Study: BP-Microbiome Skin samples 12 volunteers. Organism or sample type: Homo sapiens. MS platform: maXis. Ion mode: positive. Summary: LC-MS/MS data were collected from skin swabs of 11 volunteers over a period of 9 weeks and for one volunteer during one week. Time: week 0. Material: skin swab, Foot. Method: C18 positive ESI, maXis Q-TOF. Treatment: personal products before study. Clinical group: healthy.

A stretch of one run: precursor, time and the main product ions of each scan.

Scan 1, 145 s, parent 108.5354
strong (>30%): 87.004 87.022 88.021 94.009 96.012 97.028 105.011
medium (5-30%): 90.945 93.054 98.896

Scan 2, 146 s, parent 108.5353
strong (>30%): 87.002 90.943 91.055 96.007
medium (5-30%): 85.038 85.974

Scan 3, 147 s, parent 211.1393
strong (>30%): 84.044 95.046 99.041 107.003 123.083 130.085 146.994 149.065 154.062 168.949 169.948 170.988 176.930 190.052 192.999 195.971 201.071 211.138

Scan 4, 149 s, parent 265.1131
strong (>30%): 85.064 102.088 157.095 163.043 163.106 173.080 185.081 203.101 211.093 223.004 225.104 225.958 241.042 261.894 265.116
medium (5-30%): 81.069 224.922 238.085

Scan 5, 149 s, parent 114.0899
strong (>30%): 114.091
medium (5-30%): 96.958 97.060 102.004

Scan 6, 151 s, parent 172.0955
strong (>30%): 116.970 137.055 142.999 172.096
medium (5-30%): 126.087

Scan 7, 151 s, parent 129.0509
strong (>30%): 98.008 99.072 111.077 113.960 118.038 129.050

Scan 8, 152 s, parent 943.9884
strong (>30%): 304.053 443.924 589.705 689.006 768.327 895.592 941.450 943.988
medium (5-30%): 378.103 414.162 469.101 512.975 666.966 706.645 772.935 850.792 922.032 927.437

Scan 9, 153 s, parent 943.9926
strong (>30%): 254.099 581.814 943.991
medium (5-30%): 160.043 167.111 363.783 409.172 415.133 466.032 467.943 516.759 561.185 636.232 679.060 701.945 783.171 836.834 927.212

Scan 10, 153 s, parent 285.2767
strong (>30%): 86.097 89.059 99.117 107.044 121.038 153.126 155.078 168.131 191.010 201.012 205.071 223.042 227.029 276.852 285.278
medium (5-30%): 110.954 265.133 267.125

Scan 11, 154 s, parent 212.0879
strong (>30%): 82.027 89.055 118.865 130.084 155.075 172.960 193.046 212.088
medium (5-30%): 124.104 132.047 155.142 195.123

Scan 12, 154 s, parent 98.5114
strong (>30%): 88.022

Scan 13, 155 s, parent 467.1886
strong (>30%): 117.094 156.075 171.116 190.107 236.119 253.096 257.071 267.157 281.115 283.232 288.027 307.181 355.216 371.092 399.789 407.818 432.113 432.179

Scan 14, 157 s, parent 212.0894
strong (>30%): 82.031 85.098 89.059 130.088 135.961 148.120 156.154 175.149 179.992 193.123 195.108 212.086
medium (5-30%): 106.061 134.978 176.935 194.945 195.087 196.169

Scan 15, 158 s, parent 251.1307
strong (>30%): 107.050 121.040 137.127 140.085 162.972 169.130 177.004 191.937 193.063 195.129 206.118 207.063 209.971 240.089 251.127
medium (5-30%): 158.992 204.921 235.052

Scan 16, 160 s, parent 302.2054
strong (>30%): 99.080 132.111 137.971 138.069 143.120 154.077 159.134 172.116 182.951 186.105 196.174 214.944 234.908 251.089 256.189 282.160 285.280 300.125

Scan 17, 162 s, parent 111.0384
strong (>30%): 99.012 111.035
medium (5-30%): 88.019 96.007 97.009 97.026

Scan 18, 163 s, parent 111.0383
strong (>30%): 87.003 88.023 96.001 97.009 99.018 106.030 108.017
medium (5-30%): 105.009

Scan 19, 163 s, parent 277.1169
strong (>30%): 86.095 120.080 121.082 166.093 167.088 173.046 193.087 199.016 205.083 216.055 217.068 229.089 235.964 237.941 243.124 249.067 255.057 259.160

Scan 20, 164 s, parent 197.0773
strong (>30%): 136.065 179.089 184.117 197.076
medium (5-30%): 135.982 167.984 169.132 179.017 179.216

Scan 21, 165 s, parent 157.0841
strong (>30%): 83.088 98.989 106.034 109.067 139.036 139.108 140.950 157.084

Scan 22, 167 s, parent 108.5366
strong (>30%): 98.510
medium (5-30%): 97.028

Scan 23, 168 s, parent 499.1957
strong (>30%): 121.029 185.103 267.155 435.210 481.588 499.194
medium (5-30%): 155.078 171.113 200.064 269.160 283.849 328.194 343.100 374.082 383.199 401.943 443.167 497.237

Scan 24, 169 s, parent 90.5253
strong (>30%): 79.016 90.524

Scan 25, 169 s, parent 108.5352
strong (>30%): 90.949 98.511
medium (5-30%): 89.504 96.011 97.516 98.741 101.731

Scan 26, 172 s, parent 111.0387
strong (>30%): 87.003 88.021 96.009 97.028 99.011
medium (5-30%): 108.971

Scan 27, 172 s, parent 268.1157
strong (>30%): 95.088 130.993 149.096 172.090 181.079 186.118 187.072 187.113 207.166 208.138 223.057 225.979 244.881 249.001 249.058 249.143 251.136 264.978

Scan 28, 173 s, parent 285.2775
strong (>30%): 107.089 111.117 122.105 140.104 162.211 177.152 212.978 234.059 245.145 252.135 285.279
medium (5-30%): 89.057 103.079 181.052 185.081 186.110 214.079 244.026

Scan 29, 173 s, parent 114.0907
strong (>30%): 114.092
medium (5-30%): 96.970

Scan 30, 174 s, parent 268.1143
strong (>30%): 123.120 173.095 181.119 186.113 268.112
medium (5-30%): 95.082 139.115 141.085 149.096 169.104 171.121 205.077 233.150 245.083 249.111 249.149 250.937 251.845

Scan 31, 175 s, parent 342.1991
strong (>30%): 101.058 181.047 213.156 302.883 325.105 340.134 340.197
medium (5-30%): 93.056 125.056 132.104 151.096 201.122 231.172 249.083 267.109 297.126 300.907 323.189

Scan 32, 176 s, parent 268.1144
strong (>30%): 172.092 186.115 249.111 268.114
medium (5-30%): 85.098 91.994 97.099 99.093 101.058 109.100 146.068 147.112 187.110 205.117 228.046 231.143 242.912 244.899

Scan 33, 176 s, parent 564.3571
strong (>30%): 133.087 547.336 564.350
medium (5-30%): 89.059 136.077 254.099 291.017 309.174 314.097 324.169 337.156 353.222 375.090 392.186 401.867 531.133 539.101 548.329

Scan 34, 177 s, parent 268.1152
strong (>30%): 121.040 146.070 172.098 186.115 194.080 249.105 250.113 251.128 268.114
medium (5-30%): 101.060 127.073 189.127 190.939 219.105 228.037 240.104 249.155 262.898

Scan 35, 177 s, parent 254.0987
strong (>30%): 123.078 136.005 151.093 172.094 173.135 176.063 179.067 185.165 186.113 193.046 195.118 195.993 232.914 237.193 238.106 244.113 247.076
medium (5-30%): 152.971

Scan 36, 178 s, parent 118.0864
strong (>30%): 118.087
medium (5-30%): 115.961

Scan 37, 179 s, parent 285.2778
strong (>30%): 85.100 99.117 111.082 149.138 155.083 155.103 157.097 158.013 207.046 224.809 225.107 243.226 251.196 267.092 267.170 267.268 268.169 285.275

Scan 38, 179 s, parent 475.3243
strong (>30%): 475.323
medium (5-30%): 147.076 201.986 211.151 223.143 275.904 292.124 319.046 340.065 349.150 360.885 400.195 404.154 415.883 416.265 421.187 432.179 441.724

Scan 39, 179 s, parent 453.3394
strong (>30%): 172.096 172.103 255.035 268.120 344.892 397.131 414.964 436.326 436.355 451.230 453.344
medium (5-30%): 133.042 139.047 271.205 297.058 326.284 357.844 397.214

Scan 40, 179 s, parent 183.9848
strong (>30%): 97.064 97.966 107.048 109.075 111.084 112.952 123.041 142.952 148.975 156.048 156.162 157.045 159.971 177.977
medium (5-30%): 88.926 139.874 161.084 167.104

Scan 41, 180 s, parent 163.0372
strong (>30%): 163.038
medium (5-30%): 75.022 97.990 100.061 107.048 116.000 119.045 125.989 132.962 137.016 143.995 146.104 153.023
weak (<5%): 137.064

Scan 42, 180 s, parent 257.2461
strong (>30%): 85.069 125.096 237.223 257.243
medium (5-30%): 92.998 99.042 103.075 117.090 120.994 131.105 139.111 158.103 159.141 183.096 190.892 196.921 212.108 239.058

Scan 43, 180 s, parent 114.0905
strong (>30%): 90.998 114.089
medium (5-30%): 91.998 96.077 102.008
weak (<5%): 94.044

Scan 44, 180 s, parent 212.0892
strong (>30%): 83.086 106.069 195.124 212.090
medium (5-30%): 116.079 130.087 139.017 183.143 185.033 193.104 194.130

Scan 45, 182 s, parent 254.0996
strong (>30%): 95.030 100.077 152.978 172.096 182.996 206.040 212.026 213.018 213.108 231.992 235.146 236.132 254.097
medium (5-30%): 99.077 163.081 172.152 213.933 239.147

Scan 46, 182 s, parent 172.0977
strong (>30%): 109.102 114.091 139.989 148.020 153.946 167.021
medium (5-30%): 89.954

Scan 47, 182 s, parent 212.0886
strong (>30%): 111.044 125.062 130.086 131.935 136.962 149.056 175.041 178.021 193.120 194.941 195.081 196.135 212.091
medium (5-30%): 87.042 95.045 150.866 151.940 172.959

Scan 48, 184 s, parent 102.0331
strong (>30%): 79.016 84.919 84.957 88.023 97.001 97.026 100.008

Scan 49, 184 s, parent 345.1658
strong (>30%): 103.052 131.053 137.058 140.144 145.106 152.075 163.075 186.108 205.123 214.958 250.887 270.930 289.178 303.070 304.192 327.085 328.158 329.069

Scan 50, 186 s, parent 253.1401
strong (>30%): 253.141
medium (5-30%): 101.058 109.100 125.131 172.103 173.103 193.104 207.149 211.096 212.013 221.093 222.075 224.082 225.107 236.129

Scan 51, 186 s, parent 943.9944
strong (>30%): 441.173 509.527 543.177 567.158 688.125 790.019 943.996
medium (5-30%): 266.177 285.129 366.138 593.801 630.554 636.809 694.030 718.400 747.156 751.145 859.547

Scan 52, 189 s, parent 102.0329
strong (>30%): 81.521 88.023 90.525 91.024 97.025 99.532

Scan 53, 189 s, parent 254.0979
strong (>30%): 87.042 95.097 115.075 201.035 207.096 208.143 210.937 211.938 212.010 215.086 226.102 234.954 239.151 254.100
medium (5-30%): 172.092 172.113 177.091 192.108

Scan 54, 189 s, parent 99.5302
strong (>30%): 79.020 87.005 97.029

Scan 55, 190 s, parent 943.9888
strong (>30%): 943.992
medium (5-30%): 225.107 265.108 350.928 362.163 420.139 511.980 532.913 541.182 563.240 576.929 645.164 655.964 711.468 715.243 817.055 876.915 920.337

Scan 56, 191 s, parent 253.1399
strong (>30%): 87.042 89.941 146.126 151.979 153.123 172.098 207.100 234.948 240.002 251.082 253.142
medium (5-30%): 202.169 203.860

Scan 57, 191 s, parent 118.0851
strong (>30%): 99.945 118.084
medium (5-30%): 80.070 105.891 112.982

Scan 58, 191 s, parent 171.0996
strong (>30%): 109.959 110.074 125.096 129.996 130.964 143.130 149.947 150.008 171.099
medium (5-30%): 150.057 155.068

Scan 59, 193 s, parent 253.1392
strong (>30%): 151.098 172.094 181.049 186.078 194.080 198.940 211.015 211.095 212.100 214.073 222.043 235.088
medium (5-30%): 172.186 191.995 235.149

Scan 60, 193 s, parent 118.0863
strong (>30%): 118.086
medium (5-30%): 112.979

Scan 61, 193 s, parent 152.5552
strong (>30%): 121.014 124.042 134.987 135.084 135.961 139.010

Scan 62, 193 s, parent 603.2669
strong (>30%): 140.085 167.070 175.041 213.126 227.068 251.088 263.079 338.969 353.080 355.220 416.148 416.199 417.189 437.090 459.118 509.720 539.186 585.252

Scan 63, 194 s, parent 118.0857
strong (>30%): 88.017 118.084
medium (5-30%): 97.410

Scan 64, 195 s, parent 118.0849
strong (>30%): 118.085
medium (5-30%): 82.941 99.000 102.050 107.054

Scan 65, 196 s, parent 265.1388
strong (>30%): 81.071 111.048 265.138
medium (5-30%): 109.069 141.089 146.838 161.084 165.995 191.057 191.095 197.122 205.034 206.035 209.125 228.109 229.146 237.040 244.790

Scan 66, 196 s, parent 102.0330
strong (>30%): 79.017 88.022 97.027
medium (5-30%): 84.963

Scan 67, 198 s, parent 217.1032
strong (>30%): 141.094 153.037 156.015 158.083 161.016 174.083 181.122 215.022
medium (5-30%): 118.140 197.027

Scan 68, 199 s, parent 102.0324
strong (>30%): 79.017 84.965 88.022 97.029

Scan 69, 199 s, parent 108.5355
strong (>30%): 87.002 90.945 99.016 100.032 106.036
medium (5-30%): 87.877

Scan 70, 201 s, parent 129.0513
strong (>30%): 79.015 88.023 98.030

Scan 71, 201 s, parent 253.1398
strong (>30%): 85.022 151.144 157.022 163.165 172.094 173.096 175.031 175.115 186.110 193.168 195.107 196.016 200.962 212.010 212.033 236.205 251.120 253.143

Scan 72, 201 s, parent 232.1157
strong (>30%): 169.078 172.099 172.124 173.093 194.934 209.030 211.013 213.989 214.114 215.124 222.087

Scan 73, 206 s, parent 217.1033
strong (>30%): 142.083 155.071 158.083 159.968 161.018 161.079 164.111 170.088 177.973 191.010 194.965 198.151 201.111

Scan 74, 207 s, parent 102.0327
strong (>30%): 82.020 88.023 97.026 100.030
